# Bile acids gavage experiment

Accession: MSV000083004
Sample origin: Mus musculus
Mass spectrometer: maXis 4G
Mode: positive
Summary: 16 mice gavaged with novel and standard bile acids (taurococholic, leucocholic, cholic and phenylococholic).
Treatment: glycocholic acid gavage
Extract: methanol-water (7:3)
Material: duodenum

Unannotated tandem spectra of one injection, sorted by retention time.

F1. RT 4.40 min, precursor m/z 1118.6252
mz: [531.2542,1118.6281,532.2589,694.3177,588.3750,480.2780,695.3155,425.3094,589.3748,533.2597,326.2397,462.2691,284.1361,871.5059,972.5583,973.5486,793.3955,481.2774,489.2943,560.3839,685.4298,513.2453]
I: [100,54,26,15,15,10,8,6,6,6,6,5,5,5,4,4,4,4,3,3,3,3]

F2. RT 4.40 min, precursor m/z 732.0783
mz: [244.1275,480.2824,462.2680,315.1640,245.1296,553.2997,261.1500,603.3322,270.1461,86.0970,243.1729,173.1356,535.2865,328.1802,699.3542,458.1899,214.1198,481.2832,215.1401,353.2448,187.1050,496.2743]
I: [100,16,15,14,12,8,7,7,6,6,6,6,6,6,5,5,5,5,5,5,4,4]

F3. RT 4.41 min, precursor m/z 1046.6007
mz: [480.2749,1031.5896,516.2970,533.3215,514.2800,496.2714,498.2865,1032.5961,481.2797,536.2646,531.3041,462.2593,482.2785,1033.5928,538.2783,497.2724,517.2969,1029.5796,1030.5519,499.2899,539.2737,534.3114]
I: [100,71,38,34,32,31,26,25,24,22,20,18,18,17,17,16,16,15,13,12,11,10]

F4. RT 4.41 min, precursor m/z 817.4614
mz: [480.2744,481.2777,462.2626,496.2695,126.0242,498.2887,531.2578,588.3740,463.2601,294.1413,337.2479,229.1545,147.0749,531.3046,470.2244,538.2715,516.3062,215.1409,531.2085,694.3190,355.2589,407.2231]
I: [100,33,27,26,24,20,18,16,14,13,13,10,10,10,10,9,9,8,8,8,8,7]

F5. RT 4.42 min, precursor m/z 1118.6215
mz: [531.2531,1118.6278,532.2600,480.2762,694.3279,496.2722,533.2601,695.3110,588.3784,536.2697,126.0204,481.2837,539.2811,872.5068,531.1874,498.2952,248.1174,425.3093,462.2684,793.3892,589.3771,482.2862]
I: [100,85,36,20,18,17,10,10,9,8,8,7,7,6,6,6,5,5,5,5,4,4]

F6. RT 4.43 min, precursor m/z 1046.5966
mz: [496.2718,480.2740,1031.5894,481.2813,497.2777,531.3132,516.2957,1032.5956,533.3209,536.2625,498.2916,1012.5604,514.2789,532.2870,538.2766,1011.5515,1029.5774,1033.6205,518.2551,1030.5507,482.2758,499.2859]
I: [100,86,70,53,50,39,33,33,33,33,31,29,29,25,25,23,19,19,18,16,15,13]

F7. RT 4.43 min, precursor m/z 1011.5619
mz: [496.2711,480.2748,497.2732,498.2824,462.2635,478.2613,481.2751,460.2513,463.2650,499.2911,479.2644,514.2849,500.2879,516.2911,482.2744,353.2487,886.5383,229.1511,515.2830,464.2840,927.1219,517.3073]
I: [100,54,37,31,26,20,12,11,8,6,6,6,5,5,5,4,4,4,4,3,3,3]

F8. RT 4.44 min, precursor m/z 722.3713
mz: [244.1282,245.1140,480.2794,187.1096,147.0778,538.2707,120.0685,481.2789,247.1074,496.2714,462.2621,106.0477,218.1170,226.1243,185.1227,188.0737,536.2752,242.1578,503.2487,263.1314,497.3114,202.1327]
I: [100,20,18,18,14,13,10,10,10,10,8,7,7,7,6,6,6,6,6,6,6,6]

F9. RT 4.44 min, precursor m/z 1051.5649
mz: [538.2790,480.2755,496.2695,516.2978,1031.5875,536.2632,518.2454,1032.5847,498.2874,497.2727,533.3216,481.2832,462.2643,539.2785,482.2766,1033.5912,514.2852,1012.5706,1011.5509,537.2639,499.2923,517.3022]
I: [100,89,85,53,52,43,39,39,38,37,29,29,23,23,22,21,18,15,15,14,14,14]

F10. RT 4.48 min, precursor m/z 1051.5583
mz: [480.2747,538.2780,496.2673,498.2791,518.2499,536.2639,539.2797,481.2770,497.2734,462.2621,516.2922,482.2802,464.2741,463.2606,126.0239,499.2898,520.2685,519.2579,537.2712,517.2994,540.2757,1033.5884]
I: [100,64,60,47,46,37,28,27,21,19,18,17,16,15,13,13,13,13,12,10,10,9]

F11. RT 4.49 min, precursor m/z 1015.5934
mz: [480.2775,464.2798,496.2725,498.2846,481.2795,497.2744,465.2846,462.2678,482.2862,499.2856,516.2945,478.2604,514.2759,517.3058,460.2523,483.2926,515.2853,463.2723,126.0211,1015.5941,500.3053,466.2777]
I: [100,96,78,39,30,29,27,25,25,12,12,11,10,7,7,6,6,6,5,5,5,5]

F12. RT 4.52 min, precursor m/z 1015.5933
mz: [480.2776,464.2827,496.2711,498.2834,462.2646,481.2801,465.2842,497.2782,482.2901,478.2566,499.2882,514.2800,463.2700,483.2914,460.2476,500.2996,479.2632,126.0220,466.2757,461.2498,337.2556,355.2616]
I: [100,84,64,43,31,28,26,21,21,18,13,10,10,10,9,9,8,7,7,4,4,4]

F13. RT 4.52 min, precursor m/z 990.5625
mz: [403.2002,588.3771,496.2700,990.5593,425.3102,404.2068,566.2632,464.2805,489.3051,478.2603,326.2453,475.2880,497.2760,589.3809,284.1368,460.2490,480.2731,426.3104,201.1218,159.0927,397.3160,498.2925]
I: [100,70,47,34,30,27,26,23,19,19,17,16,15,13,12,12,10,10,9,8,8,8]

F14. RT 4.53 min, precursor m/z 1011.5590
mz: [496.2730,480.2780,464.2810,514.2824,498.2834,497.2706,516.3018,478.2618,462.2732,500.3040,515.2855,481.2796,1011.5703,460.2481,482.2933,499.2959,465.2854,995.5806,997.5726,479.2614,494.3116,991.5225]
I: [100,62,50,45,38,29,28,22,16,13,12,12,12,11,11,10,9,8,7,7,7,5]

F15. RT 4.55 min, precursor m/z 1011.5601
mz: [462.2656,480.2775,498.2865,464.2792,496.2749,478.2601,516.2964,481.2796,463.2676,337.2522,499.2945,497.2762,460.2556,482.2894,514.2809,465.2871,335.2348,461.2535,517.3064,500.2836,319.2308,126.0263]
I: [100,83,45,36,36,29,20,18,15,15,14,10,9,9,8,7,7,6,5,5,3,3]

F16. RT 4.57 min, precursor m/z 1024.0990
mz: [516.2968,498.2882,1015.6030,480.2763,517.2985,462.2638,1016.6006,499.2879,518.3032,481.2829,463.2740,464.2825,1017.6046,1013.5919,514.2784,496.2706,482.2777,533.3235,1011.5642,501.3000,519.2940,478.2588]
I: [100,80,45,44,31,24,24,24,15,11,11,11,9,9,8,8,7,6,5,5,4,4]

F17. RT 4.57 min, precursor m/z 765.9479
mz: [462.2654,480.2761,498.2881,463.2681,516.2950,481.2786,499.2882,464.2776,482.2835,337.2495,517.2996,500.2935,518.3024,514.2762,465.2820,478.2588,483.2940,460.2501,429.2315,215.1449,519.2758,497.2722]
I: [100,63,62,35,32,23,21,18,13,12,12,7,5,4,4,4,3,3,2,2,2,2]

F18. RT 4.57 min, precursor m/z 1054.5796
mz: [516.3018,538.2791,1031.5956,498.2869,480.2749,533.3198,1033.5947,462.2635,1032.6040,517.2948,499.2906,481.2777,534.3367,1034.5972,500.2849,463.2718,1035.5984,540.2962,518.2991,539.2775,497.2669,501.2853]
I: [100,83,63,59,51,47,45,39,38,33,31,22,21,18,16,15,13,12,10,10,9,9]

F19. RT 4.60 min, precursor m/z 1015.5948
mz: [462.2643,480.2773,498.2865,463.2685,516.2954,481.2807,499.2917,464.2733,517.3031,482.2799,337.2497,500.2852,1015.5916,338.2579,465.2781,518.2960,462.1761,496.2657,355.2545,501.3015,478.2852,483.2944]
I: [100,65,62,31,28,18,12,11,9,7,6,5,4,4,3,3,2,2,2,1,1,1]

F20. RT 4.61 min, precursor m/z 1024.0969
mz: [498.2850,516.2960,1015.5945,480.2779,517.2999,1016.6046,462.2672,499.2888,518.2972,463.2730,464.2707,481.2770,500.2938,482.2759,337.2582,496.2891,468.2462,1018.5751,522.2764,856.4609,1018.6274,483.2869]
I: [100,88,56,49,32,31,23,21,16,15,11,10,8,7,6,5,5,5,4,4,4,4]

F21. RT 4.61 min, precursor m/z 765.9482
mz: [462.2656,480.2734,498.2849,516.2958,463.2710,499.2878,464.2767,517.2981,481.2778,482.2772,337.2521,465.2828,500.2753,462.2007,496.2625,338.2502,201.1210,518.2825,483.2872,466.2769,516.2113,107.0867]
I: [100,72,67,43,38,20,16,14,14,12,9,6,4,3,3,3,3,3,3,3,3,2]

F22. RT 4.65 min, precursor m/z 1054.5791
mz: [538.2786,462.2647,498.2882,480.2788,516.2963,499.2872,539.2809,463.2695,481.2742,518.3026,1031.5941,517.2995,1032.5885,464.2661,1033.5929,1054.5771,540.2743,500.2867,533.3274,482.2721,337.2499,520.2722]
I: [100,70,56,54,46,33,28,26,20,20,19,17,16,13,13,11,11,10,10,10,10,10]

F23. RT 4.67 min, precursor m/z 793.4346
mz: [462.2672,538.2756,480.2738,498.2908,516.2996,499.2902,539.2820,326.2427,517.3050,481.2812,533.3256,463.2696,227.1748,464.2697,425.3068,500.2875,489.3051,540.2932,337.2508,426.3201,520.2604,588.3786]
I: [100,96,86,67,56,29,29,25,25,25,24,24,22,19,14,12,12,11,10,9,7,7]

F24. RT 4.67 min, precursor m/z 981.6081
mz: [462.2660,480.2746,498.2887,463.2672,481.2807,516.2966,337.2494,499.2934,464.2722,517.2875,726.4297,446.2816,430.2845,86.0991,159.1168,462.3427,520.2780,462.4360,967.0372,775.4692,482.1309,419.2429]
I: [100,45,39,25,22,20,15,12,7,6,5,5,4,3,3,3,3,3,3,3,2,2]

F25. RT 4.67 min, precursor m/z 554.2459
mz: [554.2448,536.2332,538.2756,413.2792,462.2744,130.0699,551.1919,216.0841,445.2786,214.1169,253.1757,337.2467,407.2115,520.2748,500.2205,199.1764,537.2363,310.2667,225.0921,157.1391,182.1115]
I: [100,13,12,7,7,5,5,4,4,4,4,4,3,3,3,3,3,3,3,3,3]

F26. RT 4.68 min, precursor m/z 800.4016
mz: [462.2643,516.2960,480.2801,498.2866,533.3196,337.2542,481.2764,463.2739,551.2063,538.2869,539.2928,499.2849,464.2713,355.2614,482.2883,338.2625,500.2810,552.2012,517.2975,540.2918,249.1873,394.1733]
I: [100,63,56,56,26,20,19,18,16,16,14,13,13,13,11,11,10,10,9,7,7,7]

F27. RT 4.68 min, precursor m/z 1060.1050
mz: [516.2962,1031.5869,533.3255,498.2873,480.2757,1032.6016,462.2686,1053.5879,517.3047,1033.5955,499.2873,518.3037,1015.5889,534.3162,1054.5892,463.2645,1034.5774,1034.6138,481.2746,482.2880,538.2848,1049.6267]
I: [100,82,81,68,58,54,41,32,29,24,22,17,15,13,12,10,10,10,10,9,8,8]

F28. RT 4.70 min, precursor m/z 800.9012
mz: [462.2653,480.2785,498.2855,516.2975,499.2833,463.2708,538.2707,481.2753,533.3241,517.2960,337.2480,464.2794,500.2917,482.2813,551.2095,300.1483,539.2770,480.1975,501.2930,421.2395,465.2573,561.2694]
I: [100,91,61,59,29,27,22,22,21,10,9,9,9,8,7,6,6,6,5,5,5,5]

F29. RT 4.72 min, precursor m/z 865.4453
mz: [436.2162,462.2706,535.2854,536.2954,437.2228,256.1240,553.2997,280.1654,480.2718,454.2322,464.2549,538.2779,436.1524,181.0942,438.2224,419.1912,295.1392,298.1782,554.3077,700.3502,395.2038,610.3325]
I: [100,65,63,47,34,27,27,26,21,20,19,17,15,14,13,13,12,12,12,11,11,11]

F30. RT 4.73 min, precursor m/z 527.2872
mz: [462.2680,502.2609,337.2492,464.2744,413.2638,520.2665,395.2515,480.2744,498.2781,463.2692,484.2415,148.0041,126.0260,319.2382,485.2551,175.1444,208.0648,500.2100,338.2488,227.1413,183.1479,503.2773]
I: [100,39,38,32,27,27,26,22,19,18,17,16,12,10,10,10,9,8,8,8,7,7]

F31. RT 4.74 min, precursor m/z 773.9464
mz: [462.2648,480.2744,498.2859,516.2952,463.2669,499.2866,481.2784,517.2988,337.2489,464.2679,482.2786,500.2870,518.3002,538.2762,338.2516,465.2658,483.2769,126.0269,501.2849]
I: [100,76,71,42,29,20,20,12,9,9,6,5,5,3,2,2,1,1,1]

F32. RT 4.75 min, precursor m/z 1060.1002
mz: [516.2963,533.3217,1031.5914,498.2851,462.2681,517.2971,1032.5962,499.2920,534.3370,480.2767,1033.6112,538.2739,1053.5828,463.2695,464.2711,540.2742,500.2808,535.3150,539.2827,1037.3765,1056.5645,1054.5734]
I: [100,85,53,49,46,39,33,28,27,25,25,21,16,14,12,10,9,9,8,8,8,7]

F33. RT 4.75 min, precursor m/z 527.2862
mz: [462.2633,337.2531,480.2757,502.2560,484.2476,520.2611,463.2671,413.2664,227.1430,229.1565,498.2808,209.1278,126.0212,496.2771,175.1409,319.2422,478.2643,131.0326,481.2838,256.1784,235.1151,354.1675]
I: [100,29,28,27,21,19,18,16,11,10,10,9,9,8,7,7,7,7,7,7,6,6]

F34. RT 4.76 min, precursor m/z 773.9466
mz: [462.2642,498.2867,480.2748,516.2973,463.2693,499.2886,481.2788,517.2977,337.2505,464.2651,518.2960,500.2902,482.2734,538.2714,159.0766,338.2545,465.2655,483.2802,319.2413,501.2963,480.1595]
I: [100,78,76,38,27,23,23,14,11,8,7,6,6,3,2,2,2,1,1,1,1]

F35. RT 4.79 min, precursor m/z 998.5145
mz: [462.2663,480.2751,498.2855,463.2665,481.2800,516.2985,499.2875,337.2477,464.2667,517.2989,482.2749,338.2557,444.2880,518.3011,483.2980,500.2860,483.2685,319.2497,501.2882,516.2372,302.1299,496.2693]
I: [100,79,56,43,27,22,12,12,9,9,7,4,3,3,3,3,2,2,2,2,2,2]

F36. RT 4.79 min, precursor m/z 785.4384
mz: [538.2779,462.2657,480.2727,498.2865,539.2772,516.2966,463.2685,499.2882,481.2802,517.3029,337.2517,464.2723,520.2649,500.2818,540.2808,413.2670,338.2537,202.1306,482.2819,521.2704,480.2281,227.1478]
I: [100,64,37,34,29,25,23,15,15,14,12,10,9,8,5,5,4,4,4,4,4,3]

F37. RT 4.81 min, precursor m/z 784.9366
mz: [538.2794,462.2659,480.2727,498.2867,516.2974,463.2690,539.2819,481.2849,499.2869,517.2973,540.2915,482.2746,337.2501,520.2705,518.2955,413.2641,254.1341,269.1853,464.1857,318.1736,782.3799,467.3075]
I: [100,72,43,41,24,24,24,18,18,11,10,8,8,8,7,6,6,5,5,4,4,4]

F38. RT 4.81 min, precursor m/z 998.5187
mz: [462.2661,480.2774,498.2871,516.3010,463.2698,481.2798,464.2638,482.2774,337.2517,499.2884,538.2754,465.2827,398.2549,500.3046,183.1544,466.2691,342.7385,956.9327,331.1955,517.2923,354.1806,411.1775]
I: [100,51,32,23,23,18,16,11,9,7,7,4,4,4,4,3,3,3,3,3,3,3]

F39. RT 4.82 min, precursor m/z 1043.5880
mz: [1031.5906,516.2950,498.2857,533.3219,1032.5934,480.2762,462.2666,517.3003,538.2723,1033.5981,499.2909,463.2674,534.3229,1034.6188,1015.6072,483.2964,1013.5782,1016.5981,481.2812,500.2620,535.3185,337.2544]
I: [100,71,55,46,45,27,25,24,19,16,14,12,11,8,8,7,7,7,6,6,5,5]

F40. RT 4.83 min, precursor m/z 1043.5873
mz: [1031.5879,516.2967,533.3226,498.2875,462.2663,1032.5986,1033.5941,480.2748,499.2815,517.2925,538.2831,481.2824,463.2723,533.2716,539.2751,518.2919,482.2871,534.3286,1031.5029,500.3051,1015.6025,1034.5927]
I: [100,76,56,53,44,31,29,26,20,18,17,12,10,9,9,8,8,7,7,7,6,5]

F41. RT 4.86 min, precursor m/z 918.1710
mz: [462.2613,498.2840,480.2799,516.3019,481.2850,499.2820,538.2686,915.4675,463.2719,202.1287,337.2458,217.1172,245.1838,520.2849,746.3997,500.3010,207.0696,533.3572,86.0978,251.0898,512.2847,126.0245]
I: [100,84,71,59,39,37,35,30,27,25,25,24,24,23,21,20,19,19,18,18,18,17]

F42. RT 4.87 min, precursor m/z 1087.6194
mz: [538.2770,462.2649,516.2979,539.2868,1053.5549,463.2665,480.2758,498.2873,551.2010,481.2764,464.2663,1051.5299,533.3135,337.2471,552.2037,500.2849,517.2902,1031.5837,1052.5488,1054.5785,1055.5753,1033.5164]
I: [100,68,37,31,29,28,22,22,21,19,17,17,17,16,15,15,14,14,14,13,13,13]

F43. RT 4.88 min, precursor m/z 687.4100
mz: [243.1128,356.1978,215.1201,455.2674,201.1255,357.2001,332.2194,233.1467,213.1578,456.2802,185.1635,296.1841,185.1311,244.1226,427.2668,215.1504,538.2958,319.2205,181.1063,455.3212,207.1384,556.3268]
I: [100,95,34,30,25,24,22,21,14,14,11,11,10,10,9,9,9,8,7,7,7,7]

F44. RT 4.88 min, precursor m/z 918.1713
mz: [498.2848,462.2627,480.2762,516.3079,517.2987,538.2833,499.2950,466.2797,463.2619,228.1323,284.1161,749.3766,420.2303,423.2057,270.1124,481.2882,533.3396,149.1056,416.2342,714.4752,319.2372,344.2235]
I: [100,100,78,74,45,42,37,33,32,30,23,20,20,20,19,19,19,19,19,19,18,18]

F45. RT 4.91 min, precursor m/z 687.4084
mz: [243.1141,356.1988,215.1211,201.1221,455.2640,462.2783,357.2036,131.0870,244.1255,129.1013,173.1295,201.0979,319.2480,185.1585,338.2578,332.2158,217.1241,511.2953,233.1562,102.0546,301.2180,183.1470]
I: [100,52,24,13,10,10,9,9,8,8,7,7,7,6,6,6,6,6,5,5,5,5]

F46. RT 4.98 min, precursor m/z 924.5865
mz: [462.2654,922.0110,480.2755,498.2860,516.2966,463.2719,481.2800,499.2909,923.0117,337.2512,464.2737,517.3013,482.2806,338.2584,373.2731,500.2817,412.2778,355.2589,104.0548,518.2953,465.2681,430.2926]
I: [100,80,60,56,34,27,21,20,15,11,10,10,7,3,3,2,2,2,2,2,2,2]

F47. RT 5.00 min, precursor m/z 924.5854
mz: [462.2631,922.0135,480.2776,498.2862,923.0114,463.2686,516.2979,481.2782,499.2893,337.2486,464.2675,482.2841,517.2953,365.2860,500.2905,373.2752,338.2572,383.2924,465.2730,347.2673,401.3010,319.2429]
I: [100,83,62,49,25,23,17,16,16,13,9,6,6,5,5,4,4,3,3,3,3,3]

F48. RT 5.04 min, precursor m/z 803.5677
mz: [341.2459,359.2573,342.2521,355.2635,360.2588,377.2669,412.3033,323.2338,373.2754,393.2230,356.2630,395.2650,378.2671,324.2420,120.0699,343.2552,129.1010,201.1257,247.1724,233.0933,173.0970,173.1313]
I: [100,71,19,16,11,10,9,7,7,6,4,4,3,3,3,3,3,3,3,3,3,2]

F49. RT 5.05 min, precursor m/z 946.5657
mz: [538.2788,539.2826,534.3259,533.3221,536.3025,535.3254,540.2852,516.2987,517.3137,480.2782,518.2944,537.3051,462.2693,498.2765,517.2594,541.2753,499.2950,373.2749,454.3376,536.2439,522.2807,534.2606]
I: [100,26,23,16,13,12,11,10,9,8,7,6,6,6,6,6,5,5,4,4,4,3]

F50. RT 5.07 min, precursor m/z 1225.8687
mz: [373.2722,374.2754,391.2816,355.2612,412.3051,389.2699,815.5710,817.5767,353.2474,356.2642,390.2741,816.5723,801.5505,392.2826,371.2560,813.5663,359.2515,819.6093,814.5585,375.2786,413.3105,818.5725]
I: [100,23,23,19,17,16,13,12,10,8,7,6,6,5,5,5,4,4,4,4,3,3]

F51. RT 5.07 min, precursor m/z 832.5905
mz: [389.2673,353.2456,424.3042,371.2559,373.2724,429.2615,354.2480,390.2719,355.2601,425.3063,335.2351,407.2800,372.2605,447.2725,374.2730,391.2824,271.1705,336.2398,431.2783,430.2628,426.3142,356.2670]
I: [100,95,56,43,34,33,31,31,27,20,18,12,11,10,10,9,7,7,5,5,5,4]

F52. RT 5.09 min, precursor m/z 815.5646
mz: [353.2458,373.2718,371.2559,355.2617,389.2669,354.2487,335.2340,271.1680,372.2622,374.2755,390.2708,356.2670,336.2377,245.1530,391.2791,337.2461,317.2211,272.1692,129.1020,407.2709,359.2564,407.2388]
I: [100,55,54,54,45,29,23,14,14,14,13,11,9,8,8,5,5,4,4,3,3,3]

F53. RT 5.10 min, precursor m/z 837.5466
mz: [429.2609,447.2693,430.2644,431.2720,448.2747,835.5290,355.2601,432.2845,129.1012,354.2434,390.2705,389.2691,353.2425,136.0751,449.2810,391.2715,371.2551,120.0800,258.1396,279.1313,234.1014,84.0811]
I: [100,29,26,15,6,5,4,3,3,3,3,3,2,2,2,2,2,1,1,1,1,1]

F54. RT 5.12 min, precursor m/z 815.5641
mz: [353.2490,389.2680,355.2602,371.2604,354.2519,373.2739,335.2332,129.1020,372.2619,271.1676,120.0831,336.2413,407.2795,390.2723,374.2720,407.2325,337.2458,86.0977,392.2030,277.1202,217.0823,356.2666]
I: [100,56,43,40,35,29,25,14,14,13,12,12,11,10,9,6,6,5,5,5,5,4]

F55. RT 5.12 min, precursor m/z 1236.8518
mz: [424.3070,425.3098,830.5756,389.2682,835.5294,831.5800,353.2461,813.5516,424.2230,815.5460,430.2555,814.5441,390.2736,426.3064,447.2719,1142.9357,467.2933,920.9758,407.2663,429.2673,232.0829,335.2353]
I: [100,37,30,29,26,21,21,18,14,12,12,12,12,10,8,8,8,7,7,7,7,7]

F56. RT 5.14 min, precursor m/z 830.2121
mz: [424.3023,389.2656,353.2462,407.2755,373.2708,230.1124,371.2595,425.3104,391.2831,426.3260,343.1985,390.2722,315.2001,159.0793,372.2541,557.2928,387.2490,502.3021,423.2713,199.1783,442.2576,355.2607]
I: [100,43,27,21,17,17,14,13,13,12,11,9,8,7,5,4,4,4,4,4,4,4]

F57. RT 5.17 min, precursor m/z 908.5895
mz: [464.2809,465.2828,482.2921,466.2845,483.2939,500.3048,480.2748,462.2616,373.2726,484.2974,391.2791,501.3091,467.2805,481.2740,355.2609,208.0613,502.3015,340.2672,339.2668]
I: [100,28,21,8,6,4,4,4,3,3,2,2,2,2,2,1,1,1,1]

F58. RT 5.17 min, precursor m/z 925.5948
mz: [464.2794,482.2899,462.2650,922.0101,500.3002,480.2753,465.2839,517.3290,463.2605,498.2856,481.2640,923.0101,483.2914,522.2827,518.3282,466.2845,501.3044,337.2479,516.3024,499.2889,484.2935,520.2680]
I: [100,59,55,49,35,32,29,25,22,19,16,15,15,14,8,8,8,7,6,6,6,5]

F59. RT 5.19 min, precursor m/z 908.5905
mz: [464.2801,465.2854,482.2910,466.2853,483.2959,500.3038,480.2764,462.2651,373.2675,501.3047,463.2689,355.2540,339.2699,484.2949,391.2769,498.2871,522.2901,201.1627,208.0647,337.2482,371.2642,302.1376]
I: [100,35,29,12,8,7,4,4,3,2,2,2,2,2,2,2,2,1,1,1,1,1]

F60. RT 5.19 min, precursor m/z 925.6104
mz: [464.2825,922.0083,482.2899,500.3006,462.2654,480.2725,517.3254,465.2824,463.2491,522.2794,923.0143,481.2632,498.2849,483.2969,466.2781,516.2954,520.2726,518.3303,501.2971,373.2700,337.2490,502.3004]
I: [100,70,50,30,27,27,24,23,22,21,19,19,17,15,13,11,8,7,7,6,6,6]

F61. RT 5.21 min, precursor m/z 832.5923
mz: [371.2562,389.2712,429.2634,372.2567,353.2446,373.2704,391.2859,355.2624,390.2701,354.2538,335.2321,136.0753,424.3020,392.2782,407.2729,184.0707,272.1681,131.1207,406.2852,482.2845,201.1286,464.2766]
I: [100,85,41,31,29,25,17,17,16,11,11,10,9,7,6,5,5,5,5,5,4,4]

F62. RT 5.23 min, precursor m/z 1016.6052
mz: [464.2827,482.2942,465.2912,462.2689,500.3026,498.2827,522.2911,480.2837,463.2659,481.2886,483.3068,517.2784,464.2337,501.2937,499.2936,471.2653,357.1451,544.2832,504.2791,709.3575,481.2511,517.3295]
I: [100,72,50,49,46,34,27,21,20,19,17,14,14,12,11,11,11,10,10,10,10,10]

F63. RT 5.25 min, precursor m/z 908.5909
mz: [464.2797,465.2822,482.2915,500.3020,466.2756,339.2720,501.3132,483.3072,467.2758,502.3126,462.2658,429.2563,337.2559,522.2820,129.1033,480.2787,120.0843,373.2703,195.1163,484.2822,481.2767,462.2996]
I: [100,33,33,20,9,7,7,6,5,4,4,4,4,4,4,3,3,3,3,3,3,3]
